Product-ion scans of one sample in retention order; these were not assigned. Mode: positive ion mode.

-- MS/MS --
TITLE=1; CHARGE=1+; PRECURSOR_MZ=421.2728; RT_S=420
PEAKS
321.210;0.36
322.211;0.02
339.221;1.00
340.225;0.08
357.232;0.75
358.236;0.07
375.244;0.07
380.247;0.04

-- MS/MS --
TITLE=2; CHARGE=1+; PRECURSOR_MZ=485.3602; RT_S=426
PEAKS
93.070;0.03
159.092;0.03
164.910;0.02
188.071;0.05
321.276;0.03
345.236;0.17
441.031;0.03
485.361;1.00

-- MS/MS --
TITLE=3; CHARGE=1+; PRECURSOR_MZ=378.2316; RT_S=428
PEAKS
80.948;0.04
337.205;0.43
338.209;0.03
343.222;0.06
355.216;1.00
356.220;0.10
373.228;0.14
378.233;0.04

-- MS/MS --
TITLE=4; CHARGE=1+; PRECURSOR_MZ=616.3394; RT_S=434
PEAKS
81.919;0.07
112.073;0.06
140.068;0.12
146.049;0.06
157.927;0.07
293.788;0.07
297.093;0.31
310.100;0.15
326.079;0.10
345.237;0.12
464.267;0.08
616.336;1.00

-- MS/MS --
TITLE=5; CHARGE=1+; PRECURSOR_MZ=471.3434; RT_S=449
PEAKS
90.977;0.02
95.086;0.02
102.954;0.02
125.942;0.02
321.276;0.21
322.282;0.07
344.186;0.03
392.220;0.02
447.832;0.02
456.275;0.15
471.344;1.00

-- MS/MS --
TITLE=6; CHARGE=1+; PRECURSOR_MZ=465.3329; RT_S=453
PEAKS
71.081;0.06
90.976;0.08
151.075;0.30
233.297;0.06
299.060;0.07
315.228;0.09
365.215;0.11
381.277;0.11
465.338;1.00

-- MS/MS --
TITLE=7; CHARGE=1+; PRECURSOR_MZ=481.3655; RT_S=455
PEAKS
66.895;0.03
71.909;0.03
72.975;0.03
81.070;0.03
290.999;0.04
331.194;0.06
377.191;0.04
418.925;0.04
481.367;1.00

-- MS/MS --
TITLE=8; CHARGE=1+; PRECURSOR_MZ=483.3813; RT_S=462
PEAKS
61.917;0.02
89.060;0.03
115.037;0.04
135.118;0.02
162.156;0.02
173.091;0.03
195.997;0.03
279.749;0.03
289.839;0.03
325.805;0.03
483.383;1.00

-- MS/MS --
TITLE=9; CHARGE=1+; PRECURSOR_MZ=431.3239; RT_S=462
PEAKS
80.948;0.04
90.977;0.33
100.878;0.04
151.075;0.30
158.964;0.28
226.951;0.09
373.213;0.08
431.323;1.00

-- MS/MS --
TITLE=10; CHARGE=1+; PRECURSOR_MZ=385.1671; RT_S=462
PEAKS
116.984;0.19
131.000;0.27
140.984;0.42
143.000;0.24
155.001;0.34
157.016;0.23
167.001;0.34
169.016;0.25
170.996;0.30
174.990;0.44
183.032;0.22
185.011;0.21
186.990;0.28
189.005;1.00
205.016;0.18
209.010;0.33
211.025;0.38
215.021;0.26

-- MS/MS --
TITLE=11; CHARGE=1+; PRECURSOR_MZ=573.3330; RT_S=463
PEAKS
62.929;0.03
154.865;0.03
158.025;0.07
164.008;0.05
205.059;0.05
242.047;0.06
267.095;0.12
301.083;0.17
333.400;0.04
349.036;0.03
573.334;1.00

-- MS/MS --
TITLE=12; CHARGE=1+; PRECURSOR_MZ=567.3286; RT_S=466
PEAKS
90.977;0.09
226.952;0.16
270.813;0.08
349.210;0.14
350.215;0.09
567.328;1.00

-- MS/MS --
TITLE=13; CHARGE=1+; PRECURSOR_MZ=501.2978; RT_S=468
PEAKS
90.977;0.04
100.979;0.03
214.074;0.03
372.217;0.04
378.278;0.04
436.956;0.03
473.417;0.03
501.294;1.00

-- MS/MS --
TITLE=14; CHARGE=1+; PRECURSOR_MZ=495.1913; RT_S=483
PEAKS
104.992;0.51
116.972;0.04
131.995;0.03
157.974;0.12
175.985;0.46
176.988;0.03
177.981;0.10
185.010;0.03
189.006;0.03
199.001;0.10
203.021;0.03
299.196;0.04
311.150;0.04
313.144;0.03
359.217;1.00
359.261;0.04
360.221;0.04
476.999;0.02

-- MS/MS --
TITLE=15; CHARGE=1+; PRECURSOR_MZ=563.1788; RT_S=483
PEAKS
104.992;0.43
193.886;0.04
243.193;0.04
359.218;1.00
360.221;0.04
427.205;0.14

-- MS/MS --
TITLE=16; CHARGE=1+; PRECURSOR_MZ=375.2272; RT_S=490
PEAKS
90.977;0.22
103.984;0.02
149.096;0.03
158.964;0.05
248.221;0.01
264.950;0.01
335.254;0.06
375.227;1.00

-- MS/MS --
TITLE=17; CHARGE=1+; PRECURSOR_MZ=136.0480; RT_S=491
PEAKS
74.038;0.16
91.001;0.34
91.054;0.25
100.006;0.30
126.862;0.21
136.049;1.00

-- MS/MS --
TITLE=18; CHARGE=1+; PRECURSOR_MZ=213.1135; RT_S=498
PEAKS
88.076;0.28
149.940;0.05
175.096;0.04
213.114;1.00

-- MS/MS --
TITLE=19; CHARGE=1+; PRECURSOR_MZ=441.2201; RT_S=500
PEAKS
90.977;0.12
95.085;0.02
104.992;0.03
109.101;0.02
119.008;0.65
121.101;0.03
158.964;0.03
184.890;0.02
299.194;0.02
373.233;1.00
374.236;0.09
405.110;0.02
409.116;0.02

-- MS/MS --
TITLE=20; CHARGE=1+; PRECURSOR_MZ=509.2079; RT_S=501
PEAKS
78.105;0.03
90.977;0.06
102.056;0.03
104.992;0.06
119.008;0.56
135.875;0.04
190.001;0.16
220.134;0.04
239.005;0.04
373.233;1.00
382.314;0.04
440.310;0.05

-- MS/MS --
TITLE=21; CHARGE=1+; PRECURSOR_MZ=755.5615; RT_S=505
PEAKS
54.999;0.05
82.923;0.05
83.930;0.05
83.966;0.05
126.022;1.00
159.118;0.07
337.251;0.10
480.278;0.32
496.193;0.07
722.681;0.08

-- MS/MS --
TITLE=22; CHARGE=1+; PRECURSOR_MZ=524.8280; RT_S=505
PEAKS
51.939;0.05
184.889;1.00
252.877;0.66
320.865;0.25
516.688;0.07

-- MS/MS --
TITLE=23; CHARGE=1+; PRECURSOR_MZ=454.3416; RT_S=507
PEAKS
90.977;0.08
110.798;0.05
172.049;0.14
197.575;0.08
454.342;1.00

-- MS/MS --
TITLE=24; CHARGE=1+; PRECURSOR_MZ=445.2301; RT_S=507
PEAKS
90.977;0.06
158.965;0.03
165.092;0.12
265.778;0.03
297.189;0.03
377.243;1.00
378.247;0.10
438.671;0.03

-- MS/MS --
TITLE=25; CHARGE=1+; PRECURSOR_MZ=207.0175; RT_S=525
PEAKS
58.066;0.03
80.948;0.04
83.060;0.16
84.960;0.06
115.964;1.00
116.053;0.04
116.972;0.03
120.080;0.05
124.087;0.22
133.975;0.39
148.087;0.20
149.060;0.03
156.990;0.06
165.114;0.93
165.991;0.06
166.098;0.19
183.987;0.03
184.001;0.21

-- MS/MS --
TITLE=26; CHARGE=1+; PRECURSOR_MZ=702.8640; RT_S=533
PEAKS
57.016;0.04
90.976;0.37
150.089;0.05
158.964;0.69
184.073;0.61
226.952;1.00
244.741;0.05
362.923;0.11
385.326;0.06

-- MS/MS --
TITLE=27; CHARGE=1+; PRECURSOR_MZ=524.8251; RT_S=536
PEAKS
131.054;0.04
169.206;0.04
184.889;1.00
252.876;0.79
253.876;0.04
320.864;0.35
339.078;0.04
354.803;0.04
409.241;0.04
516.003;0.05

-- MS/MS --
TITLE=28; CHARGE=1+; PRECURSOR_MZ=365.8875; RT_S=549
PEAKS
62.982;0.19
64.095;0.04
90.977;0.10
129.113;0.04
129.988;1.00
158.964;0.06
184.888;0.36
249.913;0.05
325.828;0.06

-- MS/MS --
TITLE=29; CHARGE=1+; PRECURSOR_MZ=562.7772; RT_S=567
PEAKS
90.977;1.00
96.048;0.05
158.964;0.47
226.951;0.19
294.971;0.05
346.807;0.05
